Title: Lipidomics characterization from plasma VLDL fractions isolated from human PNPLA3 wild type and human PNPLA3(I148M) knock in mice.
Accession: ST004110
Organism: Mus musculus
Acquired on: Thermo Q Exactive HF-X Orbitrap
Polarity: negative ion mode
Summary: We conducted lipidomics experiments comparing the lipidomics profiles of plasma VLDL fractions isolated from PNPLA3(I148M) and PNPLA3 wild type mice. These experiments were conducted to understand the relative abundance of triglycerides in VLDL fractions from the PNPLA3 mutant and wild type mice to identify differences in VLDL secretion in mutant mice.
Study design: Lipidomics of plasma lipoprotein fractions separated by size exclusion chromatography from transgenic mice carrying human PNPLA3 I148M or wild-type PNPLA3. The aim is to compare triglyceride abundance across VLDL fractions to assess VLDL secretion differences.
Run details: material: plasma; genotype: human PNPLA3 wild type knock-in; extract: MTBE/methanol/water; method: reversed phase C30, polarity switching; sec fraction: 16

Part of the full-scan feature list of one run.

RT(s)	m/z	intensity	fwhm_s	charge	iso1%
470	311.169	7.4e4	59	-	-
470	227.028	4.9e4	11	-	-
471	249.964	9.9e4	11	-	-
471	372.127	6.4e4	8	-	-
471	467.949	5.4e4	8	-	-
472	325.184	1.1e5	66	-	-
472	256.955	7.7e4	14	-	-
472	686.791	7.2e4	5	-	-
473	248.831	1.2e5	51	-	-
473	357.064	6.4e4	11	-	-
473	253.145	5.9e4	11	-	-
475	339.904	5.9e4	6	-	-
476	294.954	6.0e4	5	-	-
477	522.911	6.5e4	8	-	-
477	458.895	6.3e4	4	-	-
477	384.948	6.2e4	26	-	-
478	249.119	1.1e5	34	-	-
478	415.925	7.1e4	11	-	-
478	727.649	5.8e4	6	-	-
479	330.112	7.2e4	6	-	-
480	692.781	7.1e4	12	-	-
480	229.008	5.6e4	9	-	-
480	280.090	8.1e4	12	-	-
480	668.843	6.9e4	23	-	-
480	503.908	5.4e4	9	-	-
480	460.891	4.5e4	8	-	-
481	301.528	5.4e4	14	-	-
483	403.093	7.3e4	22	-	-
483	492.856	6.5e4	8	-	-
483	253.145	6.5e4	7	-	-
484	248.730	9.5e4	15	-	-
484	736.586	6.7e4	25	-	-
485	249.964	9.2e4	13	-	-
485	243.060	8.6e4	103	-	-
485	542.854	5.3e4	16	-	-
485	200.919	4.1e4	6	-	-
486	508.894	6.6e4	11	-	-
486	666.845	5.6e4	12	-	-
486	393.943	4.9e4	14	-	-
487	334.026	6.2e4	15	-	-
488	224.815	1.3e5	23	-	-
488	838.949	7.2e4	58	-	-
488	494.852	6.7e4	11	-	-
488	227.028	5.9e4	12	-	-
488	573.891	5.8e4	11	-	-
488	249.023	1.7e5	48	-	-
488	330.112	6.8e4	8	-	-
488	294.954	6.4e4	7	-	-
488	237.076	6.2e4	12	-	-
489	249.964	9.5e4	18	-	-
489	556.872	6.0e4	20	-	-
489	460.892	5.4e4	6	-	-
491	644.804	6.9e4	10	-	-
494	550.945	1.2e5	51	-	-
494	314.909	8.5e4	31	-	-
494	208.073	8.4e4	83	-	-
494	299.098	8.3e4	25	-	-
494	688.957	7.0e4	6	-	-
494	369.103	6.3e4	6	-	-
495	231.048	7.6e4	12	-	-
496	534.931	7.2e4	11	-	-
496	376.068	6.0e4	19	-	-
496	763.603	5.4e4	7	-	-
496	506.872	5.4e4	17	-	-
497	224.813	1.4e5	64	-	-
497	339.905	8.9e4	50	-	-
497	362.876	8.0e4	12	-	-
497	372.128	7.3e4	19	-	-
498	236.930	9.2e4	26	-	-
498	267.068	8.5e4	7	-	-
498	280.090	6.8e4	10	-	-
499	576.882	9.7e4	9	-	-
501	248.933	7.4e4	12	-	-
501	602.853	6.6e4	37	-	-
502	838.948	9.5e4	23	-	-
502	773.643	6.6e4	23	-	-
503	522.910	6.6e4	9	-	-
503	492.856	6.6e4	16	-	-
503	227.028	6.1e4	14	-	-
503	317.097	5.8e4	7	-	-
503	534.867	4.9e4	9	-	-
503	343.124	7.2e4	35	-	-
503	201.099	7.1e4	28	-	-
503	571.894	5.5e4	8	-	-
504	590.898	7.4e4	36	-	-
504	556.872	6.3e4	7	-	-
504	636.878	6.0e4	9	-	-
504	430.009	5.6e4	11	-	-
504	357.065	5.1e4	7	-	-
504	470.913	4.6e4	4	-	-
505	446.906	1.5e5	74	-	-
505	353.955	9.0e4	31	-	-
505	638.813	8.4e4	19	-	-
505	582.883	8.0e4	46	-	-
505	256.955	7.0e4	5	-	-
506	359.108	1.0e5	35	-	-
506	346.997	9.5e4	29	-	-
506	466.945	9.4e4	23	-	-
507	249.010	1.8e5	9	-	-
507	690.784	6.4e4	8	-	-
507	688.957	5.8e4	12	-	-
507	414.125	4.8e4	7	-	-
508	314.910	8.0e4	7	-	-
509	248.928	1.0e5	7	-	-
509	249.121	9.3e4	10	-	-
509	632.884	7.0e4	29	-	-
509	245.989	5.3e4	7	-	-
510	212.979	9.5e4	173	-	-
510	330.112	7.2e4	13	-	-
510	554.939	7.1e4	11	-	-
510	403.093	6.9e4	12	-	-
510	540.924	6.6e4	26	-	-
510	384.948	6.4e4	24	-	-
510	253.145	5.1e4	5	-	-
511	372.114	9.5e4	98	-	-
511	534.931	7.6e4	17	-	-
511	621.868	6.3e4	11	-	-
512	334.027	6.0e4	6	-	-
512	486.952	5.7e4	9	-	-
513	224.815	1.3e5	7	-	-
513	248.828	1.2e5	45	-	-
513	237.076	6.1e4	19	-	-
513	369.103	5.8e4	8	-	-
514	280.090	5.1e4	12	-	-
515	414.985	6.5e4	17	-	-
516	224.811	1.2e5	17	-	-
517	249.964	1.1e5	21	-	-
517	514.922	9.0e4	24	-	-
517	393.944	8.2e4	20	-	-
518	249.219	5.5e4	8	-	-
519	500.907	8.6e4	26	-	-
521	362.941	7.8e4	43	-	-
521	253.145	6.6e4	18	-	-
521	470.913	4.9e4	7	-	-
522	688.958	5.2e4	14	-	-
523	294.954	7.7e4	7	-	-
524	212.965	5.9e4	30	-	-
524	571.894	4.8e4	12	-	-
526	219.098	8.7e4	25	-	-
526	249.964	7.9e4	8	-	-
526	480.961	6.9e4	13	-	-
526	230.041	5.8e4	11	-	-
527	249.010	1.6e5	27	-	-
527	248.829	1.1e5	10	-	-
527	590.898	5.3e4	10	-	-
529	367.135	7.5e4	16	-	-
529	554.939	6.1e4	8	-	-
529	466.945	6.0e4	8	-	-
530	458.895	8.6e4	61	-	-
530	249.964	7.6e4	4	-	-
530	483.913	7.0e4	5	-	-
530	299.098	6.1e4	10	-	-
531	542.853	6.5e4	8	-	-
532	242.177	9.6e4	159	-	-
533	576.883	6.9e4	13	-	-
533	508.893	5.9e4	19	-	-
534	207.931	1.9e5	6	-	-
534	562.875	1.5e5	14	-	-
534	236.930	1.3e5	16	-	-
534	248.730	1.1e5	50	-	-
534	314.909	8.9e4	29	-	-
534	294.954	8.5e4	6	-	-
534	250.981	8.3e4	13	-	-
536	616.870	7.9e4	7	-	-
537	224.814	1.4e5	19	-	-
537	542.853	4.9e4	9	-	-
539	249.052	1.7e5	6	-	-
539	237.076	6.5e4	12	-	-
540	472.936	8.2e4	59	-	-
540	602.854	6.5e4	5	-	-
540	212.965	6.3e4	8	-	-
540	231.048	5.2e4	15	-	-
541	249.964	6.8e4	8	-	-
542	248.829	1.1e5	24	-	-
544	399.960	5.9e4	5	-	-
545	219.098	7.3e4	24	-	-
547	359.108	8.4e4	27	-	-
547	393.943	7.8e4	12	-	-
547	466.945	7.4e4	8	-	-
547	299.098	6.2e4	5	-	-
548	224.811	1.4e5	8	-	-
548	610.843	8.1e4	52	-	-
549	838.948	8.4e4	58	-	-
549	582.882	8.1e4	19	-	-
549	688.957	6.5e4	12	-	-
550	334.026	6.8e4	10	-	-
550	384.949	7.4e4	44	-	-
550	230.041	6.8e4	5	-	-
550	492.856	5.5e4	7	-	-
552	249.964	1.0e5	10	-	-
552	726.645	6.6e4	15	-	-
552	616.870	6.0e4	12	-	-
553	353.955	9.6e4	17	-	-
553	346.997	8.3e4	43	-	-
553	294.954	7.5e4	11	-	-
554	343.124	8.1e4	34	-	-
555	415.925	8.3e4	7	-	-
555	253.145	7.3e4	12	-	-
555	372.127	6.6e4	10	-	-
556	267.068	9.4e4	52	-	-
